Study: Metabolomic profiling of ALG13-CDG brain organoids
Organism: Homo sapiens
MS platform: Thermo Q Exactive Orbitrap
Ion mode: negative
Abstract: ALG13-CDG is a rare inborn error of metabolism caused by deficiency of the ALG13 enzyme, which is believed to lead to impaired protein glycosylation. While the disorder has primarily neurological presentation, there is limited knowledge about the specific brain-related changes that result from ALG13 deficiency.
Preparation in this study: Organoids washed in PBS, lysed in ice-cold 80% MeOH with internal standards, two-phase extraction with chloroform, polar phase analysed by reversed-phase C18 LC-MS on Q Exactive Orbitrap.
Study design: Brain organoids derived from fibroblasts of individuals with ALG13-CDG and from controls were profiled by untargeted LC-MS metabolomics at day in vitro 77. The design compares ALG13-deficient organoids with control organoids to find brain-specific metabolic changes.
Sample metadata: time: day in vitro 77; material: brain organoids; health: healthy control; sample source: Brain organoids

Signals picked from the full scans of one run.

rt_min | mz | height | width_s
24.98 | 356.207 | 2.7e6 | 25
24.98 | 157.087 | 1.3e6 | 252
24.98 | 210.157 | 5.4e5 | 16
24.99 | 213.150 | 1.1e6 | 15
24.99 | 298.165 | 1.1e6 | 45
24.99 | 210.145 | 8.8e5 | 26
24.99 | 256.119 | 5.3e5 | 21
25.00 | 210.155 | 1.2e6 | 20
25.03 | 228.160 | 1.4e7 | 25
25.03 | 159.103 | 6.2e6 | 270
25.03 | 87.009 | 4.9e6 | 349
25.03 | 227.176 | 3.6e6 | 32
25.03 | 258.171 | 1.1e6 | 17
25.04 | 268.155 | 4.8e6 | 13
25.04 | 272.186 | 2.3e6 | 61
25.05 | 155.002 | 1.5e6 | 261
25.05 | 210.145 | 1.0e6 | 24
25.05 | 147.030 | 5.9e5 | 155
25.06 | 132.924 | 5.0e6 | 54
25.06 | 507.345 | 1.6e6 | 55
25.06 | 574.387 | 6.6e5 | 11
25.06 | 304.176 | 4.9e5 | 22
25.06 | 316.168 | 4.5e5 | 24
25.07 | 407.255 | 5.1e5 | 16
25.08 | 347.233 | 1.3e6 | 13
25.09 | 508.348 | 5.2e5 | 14
25.09 | 327.265 | 4.5e5 | 15
25.10 | 256.155 | 9.9e6 | 13
25.10 | 354.191 | 2.0e6 | 11
25.10 | 354.264 | 4.5e5 | 13
25.10 | 141.095 | 4.2e5 | 2
25.12 | 223.095 | 4.5e6 | 14
25.12 | 424.306 | 4.1e5 | 16
25.13 | 254.176 | 6.9e6 | 16
25.13 | 225.150 | 1.2e6 | 14
25.13 | 305.098 | 4.9e5 | 14
25.13 | 359.226 | 4.3e5 | 17
25.14 | 255.171 | 7.1e5 | 16
25.14 | 226.151 | 4.8e5 | 18
25.15 | 367.296 | 1.3e6 | 16
25.15 | 224.099 | 5.3e5 | 13
25.16 | 282.198 | 4.5e5 | 16
25.17 | 199.145 | 4.3e5 | 14
25.18 | 183.139 | 1.3e6 | 16
25.19 | 285.218 | 6.0e5 | 16
25.19 | 187.134 | 5.3e5 | 14
25.20 | 522.355 | 2.1e6 | 11
25.20 | 239.176 | 1.4e6 | 13
25.21 | 295.202 | 1.3e7 | 13
25.22 | 303.228 | 2.5e6 | 14
25.23 | 153.092 | 1.2e6 | 29
25.24 | 290.197 | 4.9e5 | 24
25.25 | 230.176 | 4.9e5 | 20
25.25 | 208.101 | 8.0e5 | 9
25.25 | 201.150 | 7.4e5 | 12
25.25 | 160.106 | 6.2e5 | 152
25.25 | 117.056 | 4.3e5 | 224
25.25 | 195.139 | 4.2e5 | 12
25.26 | 284.150 | 1.9e6 | 9
25.26 | 214.181 | 1.9e6 | 337
25.26 | 298.275 | 6.6e5 | 14
25.26 | 194.155 | 4.7e5 | 20
25.27 | 239.129 | 9.1e5 | 10
25.27 | 422.291 | 4.6e5 | 7
25.27 | 285.190 | 4.3e5 | 16
25.27 | 324.181 | 4.2e5 | 58
25.29 | 340.212 | 6.8e6 | 17
25.29 | 238.145 | 1.8e6 | 13
25.29 | 372.202 | 6.8e5 | 12
25.29 | 295.155 | 5.2e5 | 13
25.29 | 225.111 | 5.0e5 | 10
25.29 | 302.233 | 4.3e5 | 14
25.29 | 370.259 | 4.1e5 | 24
25.30 | 143.108 | 1.4e7 | 13
25.30 | 209.106 | 1.5e6 | 8
25.31 | 284.186 | 2.6e6 | 17
25.31 | 264.160 | 9.9e5 | 14
25.31 | 383.291 | 4.1e5 | 22
25.32 | 220.134 | 4.1e5 | 56
25.33 | 328.249 | 5.7e5 | 13
25.33 | 237.161 | 4.2e5 | 14
25.34 | 144.111 | 1.2e6 | 13
25.35 | 301.213 | 1.5e6 | 14
25.35 | 241.192 | 1.2e6 | 13
25.35 | 143.071 | 7.3e5 | 44
25.35 | 151.077 | 6.2e5 | 12
25.36 | 296.186 | 1.2e7 | 16
25.36 | 288.181 | 5.9e6 | 60
25.36 | 207.150 | 1.5e6 | 17
25.36 | 378.189 | 5.1e5 | 10
25.38 | 297.218 | 1.8e6 | 29
25.38 | 411.323 | 1.2e6 | 15
25.38 | 592.470 | 4.7e5 | 11
25.38 | 277.192 | 4.6e5 | 21
25.39 | 425.338 | 1.5e7 | 13
25.39 | 119.035 | 5.1e6 | 257
25.39 | 98.061 | 4.5e6 | 38
25.39 | 226.181 | 2.0e6 | 16
25.39 | 312.127 | 1.8e6 | 10
25.39 | 303.192 | 1.4e6 | 21
25.39 | 289.185 | 9.1e5 | 59
25.39 | 293.187 | 7.0e5 | 17
25.39 | 341.207 | 4.6e5 | 25
25.40 | 240.124 | 4.3e5 | 5
25.41 | 154.124 | 1.1e6 | 10
25.41 | 536.371 | 6.4e5 | 13
25.42 | 537.355 | 6.8e5 | 10
25.43 | 539.371 | 4.6e5 | 15
25.44 | 268.192 | 4.4e6 | 17
25.44 | 322.163 | 3.7e6 | 12
25.44 | 481.329 | 3.5e6 | 9
25.44 | 467.313 | 2.7e6 | 12
25.44 | 184.171 | 2.0e6 | 13
25.44 | 469.329 | 9.1e5 | 11
25.44 | 503.310 | 8.6e5 | 7
25.44 | 521.360 | 7.5e5 | 8
25.44 | 451.318 | 6.3e5 | 11
25.44 | 606.486 | 6.2e5 | 10
25.44 | 236.202 | 6.0e5 | 13
25.44 | 489.295 | 5.9e5 | 12
25.45 | 413.302 | 1.7e6 | 14
25.45 | 399.286 | 9.7e5 | 14
25.45 | 253.144 | 4.1e5 | 23
25.46 | 499.359 | 4.3e5 | 9
25.47 | 242.165 | 6.6e5 | 11
25.48 | 317.207 | 1.8e6 | 16
25.48 | 171.150 | 1.4e6 | 14
25.48 | 385.307 | 1.2e6 | 17
25.48 | 210.114 | 5.5e5 | 40
25.48 | 266.176 | 8.2e6 | 84
25.48 | 257.187 | 3.4e6 | 16
25.48 | 498.355 | 1.5e6 | 10
25.48 | 484.340 | 9.4e5 | 13
25.49 | 85.030 | 8.4e5 | 24
25.50 | 342.191 | 6.7e5 | 64
25.52 | 233.118 | 5.2e5 | 15
25.53 | 350.233 | 1.1e6 | 12
25.55 | 523.376 | 3.8e6 | 6
25.55 | 509.360 | 2.8e6 | 14
25.55 | 525.391 | 1.5e6 | 7
25.55 | 524.407 | 1.2e6 | 7
25.55 | 143.127 | 4.5e5 | 26
25.56 | 344.243 | 8.2e6 | 20
25.56 | 219.143 | 7.0e5 | 313
25.56 | 266.212 | 4.1e5 | 17
25.57 | 139.077 | 1.5e6 | 16
25.57 | 284.132 | 8.8e5 | 13
25.57 | 280.155 | 7.1e5 | 43
25.58 | 343.259 | 1.5e7 | 16
25.58 | 284.223 | 6.1e6 | 17
25.58 | 283.239 | 3.4e6 | 16
25.58 | 511.376 | 1.3e6 | 17
25.58 | 337.285 | 1.2e6 | 20
25.58 | 325.213 | 1.1e6 | 32
25.58 | 318.183 | 1.0e6 | 16
25.58 | 510.364 | 9.4e5 | 14
25.58 | 319.215 | 9.4e5 | 15
25.58 | 510.392 | 9.3e5 | 16
25.59 | 142.124 | 5.0e6 | 20
25.59 | 198.150 | 2.2e6 | 24
25.59 | 320.199 | 4.8e5 | 19
25.61 | 427.354 | 4.9e5 | 15
25.62 | 194.119 | 6.8e5 | 63
25.63 | 342.300 | 1.4e7 | 14
25.63 | 339.228 | 2.0e6 | 13
25.65 | 222.114 | 6.8e5 | 32
25.65 | 309.170 | 5.0e5 | 10
25.65 | 275.129 | 4.5e5 | 11
25.66 | 214.145 | 1.3e6 | 55
25.67 | 127.113 | 4.5e5 | 17
25.68 | 145.087 | 1.6e6 | 129
25.69 | 211.134 | 1.1e7 | 15
25.69 | 183.139 | 1.7e6 | 22
25.70 | 223.020 | 1.7e6 | 175
25.70 | 373.270 | 4.6e5 | 24
25.71 | 73.030 | 3.8e6 | 3
25.72 | 379.223 | 4.5e5 | 12
25.73 | 302.197 | 1.9e6 | 17
25.73 | 201.150 | 1.1e6 | 12
25.73 | 193.123 | 5.6e5 | 14
25.74 | 328.285 | 1.2e7 | 15
25.75 | 196.171 | 1.3e6 | 13
25.75 | 338.197 | 7.9e5 | 18
25.76 | 337.213 | 4.2e5 | 16
25.77 | 299.197 | 4.9e5 | 17
25.78 | 283.210 | 4.5e6 | 25
25.79 | 240.124 | 5.3e5 | 42
25.80 | 116.929 | 8.8e6 | 28
25.80 | 127.001 | 1.9e6 | 235
25.81 | 327.228 | 2.5e6 | 16
25.81 | 315.181 | 4.1e5 | 11
25.82 | 262.145 | 6.1e5 | 13
25.82 | 282.199 | 4.2e5 | 17
25.83 | 371.255 | 2.7e6 | 14
25.84 | 351.228 | 5.0e5 | 15
25.85 | 312.218 | 2.7e6 | 22
25.86 | 469.329 | 5.7e5 | 14
25.87 | 242.176 | 1.5e7 | 14
25.87 | 298.165 | 1.4e6 | 13
25.87 | 372.258 | 5.4e5 | 14
